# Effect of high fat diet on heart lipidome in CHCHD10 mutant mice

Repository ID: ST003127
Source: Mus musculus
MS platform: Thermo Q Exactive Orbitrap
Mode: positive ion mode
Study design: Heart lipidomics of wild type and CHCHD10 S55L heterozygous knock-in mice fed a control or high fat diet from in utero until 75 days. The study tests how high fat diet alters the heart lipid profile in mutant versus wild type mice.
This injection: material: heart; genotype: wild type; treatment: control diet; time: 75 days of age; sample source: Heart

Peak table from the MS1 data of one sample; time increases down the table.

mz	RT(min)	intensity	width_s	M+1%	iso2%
733.4379	7.54	3.0e5	8	-	-
623.3487	7.56	7.1e5	11	-	-
370.3310	7.56	5.4e5	7	26	-
584.4734	7.56	4.0e5	7	40	-
649.3640	7.58	9.7e5	11	40	7
809.5769	7.58	3.2e5	18	37	-
671.3451	7.60	3.3e5	8	31	-
784.5771	7.62	2.7e6	8	44	11
427.2817	7.62	4.4e5	8	28	-
443.2554	7.62	3.6e5	8	28	-
830.5531	7.62	2.7e5	50	61	-
876.8002	7.64	3.9e5	5	66	-
806.5689	7.64	3.4e5	5	-	-
874.7851	7.64	2.8e5	5	60	-
848.7697	7.64	2.8e5	5	47	-
902.8164	7.64	2.8e5	5	-	-
760.5838	7.64	2.8e5	5	48	-
300.2894	7.66	5.9e5	10	18	12
810.0792	7.66	2.8e5	16	-	-
540.4464	7.70	3.8e5	13	-	-
376.3181	7.72	5.3e6	14	26	3
395.3629	7.72	1.1e6	11	25	-
397.3673	7.72	6.2e5	11	-	-
940.1952	7.72	2.8e5	8	39	-
309.3149	7.72	2.7e5	11	-	-
740.5509	7.74	4.9e6	9	41	10
399.3940	7.74	2.9e6	13	-	-
337.3098	7.74	4.1e5	13	29	-
441.4412	7.74	3.5e5	14	36	-
670.5110	7.74	3.5e5	8	39	-
380.3518	7.76	9.3e5	11	24	-
398.3734	7.76	8.4e5	13	21	4
455.4566	7.76	4.9e5	14	31	-
563.3300	7.76	4.4e5	9	26	-
650.4385	7.76	3.4e5	8	35	-
963.6398	7.78	4.9e6	7	52	17
985.6216	7.78	2.9e6	8	57	16
520.2801	7.78	2.3e6	8	25	8
392.2921	7.78	1.9e6	13	35	-
341.3046	7.78	1.4e6	8	22	-
1007.6037	7.78	1.3e6	8	58	21
856.5680	7.78	4.9e5	38	-	-
1001.5892	7.78	4.4e5	8	60	-
566.2759	7.78	4.1e5	8	21	-
1023.5718	7.78	4.0e5	8	49	18
588.2583	7.78	3.7e5	11	33	-
412.3892	7.78	3.7e5	16	28	24
1027.6681	7.78	3.5e5	7	58	-
594.2750	7.78	3.4e5	11	-	-
836.5419	7.78	3.3e5	18	64	-
860.5407	7.78	2.7e5	13	55	-
526.2876	7.80	3.0e6	12	28	5
319.2992	7.80	1.7e6	13	23	3
464.3132	7.80	1.7e6	8	26	7
400.3976	7.80	7.3e5	13	16	-
1029.5855	7.80	6.2e5	9	53	-
542.2615	7.80	5.6e5	12	27	12
611.2653	7.82	4.6e5	13	-	-
838.5983	7.82	2.9e5	14	95	-
508.3395	7.86	7.1e5	10	31	-
326.3050	7.88	1.0e6	11	21	-
496.4205	7.88	4.1e5	13	31	-
862.5583	7.90	5.3e5	18	56	-
373.2112	7.92	9.8e5	9	28	-
435.1818	7.92	4.6e5	9	23	-
367.1944	7.92	3.5e5	9	28	-
626.4835	7.92	2.7e5	10	36	-
389.1851	7.92	2.7e5	9	26	-
441.1986	7.94	2.6e5	11	23	-
538.3868	7.98	9.0e5	12	33	-
876.8009	7.98	8.2e5	5	55	-
902.8169	7.98	5.6e5	5	57	-
850.7849	7.98	5.2e5	5	64	-
874.7856	7.98	4.9e5	5	62	-
848.7699	7.98	4.3e5	5	63	-
806.5698	7.98	4.1e5	5	58	-
904.8316	7.98	3.9e5	5	53	-
834.6016	7.98	3.5e5	5	-	-
782.5695	7.98	3.5e5	5	42	-
760.5850	7.98	3.3e5	5	-	-
788.6154	7.98	3.3e5	5	49	-
810.6016	7.98	3.2e5	5	-	-
900.8010	7.98	3.2e5	5	60	-
758.5696	7.98	2.9e5	5	-	-
786.6014	7.98	2.7e5	5	-	-
654.3324	8.00	2.8e5	10	39	-
508.3767	8.04	1.1e6	10	26	4
625.3652	8.04	6.1e5	11	31	-
651.3809	8.07	7.3e5	11	33	8
454.3891	8.09	6.0e5	14	31	-
452.3948	8.09	3.1e5	12	24	-
256.2271	8.17	3.8e5	9	18	-
537.3334	8.21	6.2e5	9	28	-
515.3516	8.21	2.8e5	10	33	-
608.4731	8.23	4.5e6	10	37	8
538.3865	8.27	4.5e6	11	30	6
678.4699	8.27	2.9e5	13	39	-
510.3915	8.29	1.1e6	11	32	5
282.2788	8.29	7.9e5	11	21	-
560.3683	8.29	3.8e5	12	40	-
771.6447	8.31	3.9e6	6	50	16
270.2423	8.31	3.3e6	9	18	-
271.2263	8.31	2.1e6	9	17	-
362.3025	8.31	1.4e6	10	23	-
793.6266	8.31	1.4e6	7	49	15
473.4309	8.31	1.1e6	9	31	5
487.4465	8.31	1.0e6	9	30	5
445.3990	8.31	9.9e5	10	31	-
444.3792	8.31	9.5e5	10	19	-
250.1774	8.31	6.6e5	9	17	-
459.4151	8.31	6.5e5	9	29	-
430.3635	8.33	3.0e6	10	23	3
406.2924	8.33	1.2e6	10	24	-
266.1723	8.33	1.2e6	10	15	-
368.3155	8.33	7.4e5	9	28	-
902.3935	8.35	4.6e6	9	58	17
930.4251	8.35	2.2e6	9	62	21
907.3489	8.35	1.8e6	10	58	19
563.3485	8.35	1.6e6	10	34	4
541.3666	8.35	1.1e6	9	34	-
972.4721	8.35	6.9e5	10	61	23
411.3034	8.35	6.6e5	10	29	-
923.3228	8.35	5.8e5	10	61	25
929.4058	8.35	2.9e5	9	-	-
986.4875	8.37	1.2e6	10	71	28
846.5637	8.37	6.2e5	10	52	-
411.1813	8.37	4.1e5	9	23	-
418.2159	8.37	2.8e5	9	24	-
564.4467	8.39	3.7e6	10	35	7
790.5586	8.39	8.6e5	11	50	13
536.1652	8.41	3.6e5	11	39	23
386.3256	8.45	1.7e6	11	24	-
757.6480	8.45	5.0e5	7	39	13
448.2962	8.45	4.9e5	9	22	-
488.3111	8.48	1.6e6	10	27	4
482.4203	8.48	1.1e6	10	32	5
456.4046	8.48	1.1e6	10	34	5
510.2932	8.48	7.0e5	11	22	-
876.8010	8.50	2.7e5	7	64	-
256.2270	8.54	1.0e6	9	18	-
272.2220	8.54	4.2e5	9	16	-
520.4211	8.60	2.0e6	10	30	6
496.3398	8.64	5.4e5	13	26	-
326.3779	8.68	3.3e5	12	24	-
473.4311	8.72	1.5e6	10	29	-
487.4466	8.72	1.3e6	10	29	-
445.3991	8.72	1.1e6	12	33	3
444.3793	8.72	8.9e5	12	25	-
822.5630	8.72	8.4e5	10	48	-
459.4151	8.72	8.2e5	10	29	-
312.3621	8.72	6.9e5	11	29	-
628.1944	8.72	6.4e5	10	56	41
836.5421	8.72	4.0e5	11	45	-
337.1670	8.72	3.7e5	11	25	-
864.5733	8.72	3.3e5	13	59	-
378.2764	8.72	3.0e5	10	-	-
793.6268	8.74	5.0e6	7	50	13
430.3636	8.74	4.4e6	11	23	3
271.2264	8.74	4.1e6	8	16	-
362.3025	8.74	4.0e6	8	23	4
266.1724	8.74	2.9e6	8	15	-
287.2213	8.74	1.9e6	8	18	-
250.1774	8.74	1.5e6	10	20	-
790.5584	8.74	1.4e6	11	50	13
368.3157	8.74	1.0e6	10	25	-
340.3207	8.74	8.5e5	8	27	-
334.3077	8.74	7.2e5	8	22	-
294.1672	8.74	5.2e5	8	-	-
286.2374	8.74	3.9e5	10	11	17
882.5839	8.74	3.6e5	12	63	-
350.3050	8.74	3.4e5	7	-	-
812.5408	8.74	2.9e5	11	44	-
814.5584	8.76	7.1e5	12	53	-
394.2162	8.76	4.9e5	12	22	-
523.3602	8.76	4.4e5	7	-	-
862.5581	8.76	3.5e5	15	61	-
816.5737	8.78	6.7e5	17	54	25
968.2267	8.80	4.2e5	7	45	-
838.5586	8.82	1.3e6	20	54	-
476.3945	8.82	8.3e5	9	32	5
552.4022	8.82	5.7e5	12	31	9
539.3496	8.82	2.9e5	10	43	-
298.3466	8.82	2.8e5	11	19	-
788.5438	8.84	2.7e5	17	58	-
846.5632	8.88	5.2e5	36	59	-
543.3832	8.93	3.8e5	10	36	-
565.3652	8.95	5.2e5	10	32	-
844.5487	8.99	3.7e5	14	58	-
350.3055	9.01	2.6e5	11	25	-
595.5050	9.05	6.8e5	10	40	8
355.3320	9.05	3.9e5	10	21	-
635.4976	9.05	3.0e5	10	42	10
334.3105	9.09	1.1e6	10	24	-
375.2271	9.09	2.6e5	10	31	-
552.4029	9.13	3.5e6	11	32	6
578.4185	9.13	3.4e5	10	35	-
574.3847	9.13	3.1e5	11	33	-
925.5210	9.17	3.1e5	11	55	16
742.5680	9.17	2.7e5	10	45	14
382.3681	9.22	2.7e5	15	27	-
698.5421	9.38	3.7e5	10	42	9
393.2978	9.38	3.3e5	75	27	-
569.4358	9.49	5.8e5	10	38	8
925.5209	9.49	4.6e5	11	49	17
947.5026	9.49	2.9e5	11	60	19
604.4731	9.49	2.7e5	10	43	11
328.3211	9.51	8.0e5	10	22	-
368.4254	9.53	6.8e5	19	27	3
342.3733	9.59	1.1e6	15	23	3
654.5158	9.59	4.0e5	10	39	9
925.5208	9.80	7.0e5	11	49	16
947.5027	9.80	4.9e5	11	51	18
610.4893	9.82	3.3e5	10	36	-
256.2271	9.93	3.3e5	10	14	-
459.4157	9.93	3.1e5	10	29	-
284.2947	10.07	2.7e5	12	18	-
566.4629	10.07	2.7e5	10	31	-
565.3646	10.09	3.4e5	10	34	-
310.3102	10.14	3.3e6	10	22	3
619.6134	10.14	5.7e5	7	43	10
840.5727	10.14	5.0e5	27	47	-
591.3800	10.14	4.1e5	11	43	-
569.3983	10.14	4.1e5	9	43	-
814.5593	10.14	3.9e5	26	50	-
820.5480	10.18	2.5e6	14	47	-
866.5896	10.18	1.1e6	21	51	-
838.5589	10.18	9.2e5	31	50	-
996.2586	10.18	3.3e5	10	40	18
538.4230	10.20	2.9e5	11	34	9
842.5292	10.22	2.7e5	18	-	-
510.4517	10.26	7.0e5	11	31	5
702.2132	10.30	4.5e5	12	58	48
590.4419	10.30	2.9e5	10	35	-
822.5631	10.32	2.8e6	25	54	19
800.5791	10.32	1.1e6	21	50	13
774.5637	10.34	2.1e6	12	50	15
844.5455	10.34	6.5e5	21	49	-
484.4358	10.34	3.8e5	12	35	-
381.2972	10.34	3.1e5	11	23	-
756.5528	10.34	3.0e5	11	44	29
846.5631	10.36	9.5e5	14	48	-
796.5463	10.36	7.5e5	11	45	-
519.4885	10.36	3.0e5	10	46	-
380.2090	10.36	2.9e5	11	22	41
848.5787	10.38	6.8e5	22	49	-
864.5738	10.38	3.3e5	26	53	-
818.5897	10.40	6.7e5	15	54	14
256.2268	10.44	1.0e6	9	17	-
436.3397	10.44	7.3e5	10	27	6
272.2217	10.44	4.3e5	9	16	-
459.4151	10.46	7.1e5	9	27	6
494.3603	10.46	6.1e5	10	28	7
319.2993	10.50	1.0e6	10	21	-
798.5636	10.57	1.1e6	15	48	-
772.5483	10.57	5.4e5	20	44	-
284.2946	10.61	3.1e5	12	21	-
391.2840	10.63	9.1e5	69	27	-
354.4092	10.63	8.1e5	15	24	4
796.5479	10.63	4.8e5	11	52	-
340.3937	10.67	1.5e6	14	25	3
413.2660	10.67	4.3e5	22	28	-
774.5641	10.71	6.3e5	12	46	-
326.3780	10.81	5.9e5	11	23	-
567.3803	10.83	3.7e5	10	32	5
593.3959	10.86	3.5e5	10	37	7
416.3733	10.94	3.1e5	15	29	-
393.2974	10.96	7.7e5	15	26	3
408.2794	10.96	3.5e5	10	22	70
776.5798	11.02	2.7e5	11	44	11
772.5488	11.10	3.6e5	14	49	-
357.2787	11.19	2.9e5	10	24	-
580.4339	11.21	5.0e5	11	37	8
798.5641	11.23	5.5e5	24	52	-
624.4471	11.23	4.0e5	11	33	11
473.3180	11.25	1.7e6	11	32	5
574.4385	11.25	5.0e5	11	43	10
842.5901	11.27	2.8e5	45	56	19
806.5690	11.33	3.9e5	14	48	-
788.6158	11.33	3.4e5	5	59	-
810.6001	11.33	3.3e5	5	44	24
760.5844	11.33	3.1e5	6	44	18
834.6003	11.33	3.1e5	6	58	-
782.5692	11.33	3.0e5	6	55	-
758.5690	11.33	2.9e5	6	40	-
786.6005	11.33	2.8e5	5	51	-
411.3443	11.37	2.9e5	11	27	-
836.5438	11.41	3.1e5	14	53	-
925.5200	11.46	1.2e6	13	50	16
947.5017	11.46	6.8e5	11	51	15
942.5466	11.46	3.2e5	11	53	20
969.4840	11.46	3.0e5	11	48	14
370.4042	11.87	2.7e6	20	27	4
798.5637	11.90	3.6e5	21	49	-
776.5793	11.92	2.7e5	20	55	14
886.5587	11.92	2.7e5	11	49	24
856.5116	11.94	6.3e5	12	54	18
436.4146	11.98	5.2e5	10	27	5
866.5898	11.98	3.2e5	31	55	-
850.5944	12.08	8.9e5	27	56	-
852.5535	12.12	3.4e5	16	63	28
776.2319	12.14	2.9e5	15	74	65
848.5789	12.23	6.6e5	20	51	-
802.5368	12.37	5.2e5	26	-	-
778.5366	12.37	2.7e5	11	-	-
802.5937	12.41	6.9e5	10	-	-
497.3156	12.41	3.8e5	10	-	-
303.3042	12.43	2.3e6	11	26	-
422.2932	12.43	7.4e5	10	-	-
697.6567	12.43	5.7e5	10	38	-
268.2629	12.43	5.3e5	11	-	-
355.3675	12.43	5.2e5	8	-	-
759.6265	12.43	4.7e5	7	-	-
587.5110	12.45	6.0e5	10	-	-
254.2473	12.45	3.9e5	11	-	-
360.3228	12.47	4.0e6	11	29	-
338.3196	12.47	1.7e6	11	-	-
312.3254	12.47	1.2e6	12	20	-
338.3241	12.47	1.0e6	12	-	-
296.2943	12.47	6.3e5	10	-	-
376.2968	12.47	3.2e5	12	-	-
649.6595	12.49	1.6e6	10	50	-
547.5192	12.49	1.2e6	11	46	-
282.2786	12.49	9.0e5	11	-	-
679.6878	12.49	3.6e5	12	-	-
855.4959	12.49	2.6e5	15	-	-
832.5105	12.51	1.3e6	12	63	-
512.4666	12.55	5.4e5	12	30	-
854.4923	12.55	4.1e5	13	-	-
612.1624	12.63	3.6e5	15	64	39
850.5344	12.65	1.1e6	16	55	15
419.3149	12.65	4.6e5	49	28	-
826.5942	12.67	1.4e6	11	55	-
800.5784	12.67	6.0e5	12	52	-
848.5778	12.69	6.0e5	12	51	-
436.4144	12.71	8.6e5	11	29	5
900.5585	12.71	6.2e5	12	67	16
798.5633	12.71	6.1e5	10	48	-
905.5137	12.71	4.9e5	12	55	20
623.5030	12.71	4.3e5	12	45	12
851.5973	12.71	3.8e5	18	62	29
790.5365	12.71	3.3e5	15	52	24
824.5780	12.73	7.7e5	13	47	-
778.5371	12.75	5.8e5	13	49	-
796.5477	12.75	3.3e5	13	52	-
552.1963	12.77	2.6e5	17	51	35
820.5475	12.81	5.4e5	13	51	-
802.5942	12.81	3.6e5	16	51	-
822.5635	12.86	6.8e5	21	54	-
728.5215	12.88	4.0e5	22	49	15
806.5316	12.90	2.9e5	13	57	-
612.1625	12.94	3.2e5	12	54	43
900.5510	13.00	8.9e5	12	59	21
843.5135	13.02	3.1e5	16	54	17
869.3720	13.06	7.1e5	12	54	18
891.3537	13.06	4.8e5	12	56	20
838.5591	13.06	4.4e5	12	54	-
970.4930	13.06	4.3e5	11	71	26
914.4304	13.06	3.9e5	11	60	24
881.5139	13.06	3.2e5	13	49	-
866.5897	13.06	2.8e5	26	58	-
907.3277	13.06	2.6e5	12	50	26
876.5583	13.08	3.6e5	15	48	-
599.5028	13.08	3.3e5	12	42	-
702.5064	13.10	2.7e5	13	54	14
816.5526	13.12	4.9e5	13	54	19
842.5899	13.12	2.8e5	21	50	-
312.3257	13.16	2.4e6	12	21	2
854.5686	13.16	8.9e5	13	57	20
450.4300	13.16	5.6e5	11	29	-
754.5372	13.18	1.3e6	16	48	13
805.5559	13.20	5.3e6	13	30	6
826.5345	13.22	7.5e5	15	-	-
722.5327	13.31	3.0e5	11	41	-
800.5766	13.31	2.8e5	21	48	-
657.2342	13.33	5.2e5	16	30	8
941.4736	13.33	4.6e5	13	46	8
919.4924	13.33	3.4e5	13	98	-
786.5057	13.35	2.0e6	13	50	15
808.4866	13.35	5.5e5	12	49	15
941.9753	13.39	4.0e5	15	27	-
649.4433	13.41	2.7e5	12	42	13
826.5937	13.43	4.6e5	23	57	24
822.5624	13.47	2.7e5	21	58	-
800.5183	13.49	1.8e6	13	49	-
885.4964	13.49	4.2e5	13	50	-
816.4924	13.53	3.0e5	16	49	-
628.6127	13.59	9.9e5	12	45	11
812.5565	13.59	4.2e5	12	51	56
885.5438	13.61	8.7e5	16	35	-
819.5116	13.61	3.1e5	13	50	-
876.5491	13.63	3.5e6	12	57	-
802.5339	13.63	1.4e6	13	49	-
608.4638	13.63	1.1e6	12	33	9
961.5267	13.63	6.0e5	11	52	20
818.5068	13.63	2.8e5	11	-	-
884.5394	13.67	1.7e6	16	-	-
892.5232	13.67	7.3e5	12	54	63
774.5657	13.67	2.8e5	14	50	-
925.5399	13.69	7.5e5	12	58	-
920.5836	13.69	5.9e5	13	67	27
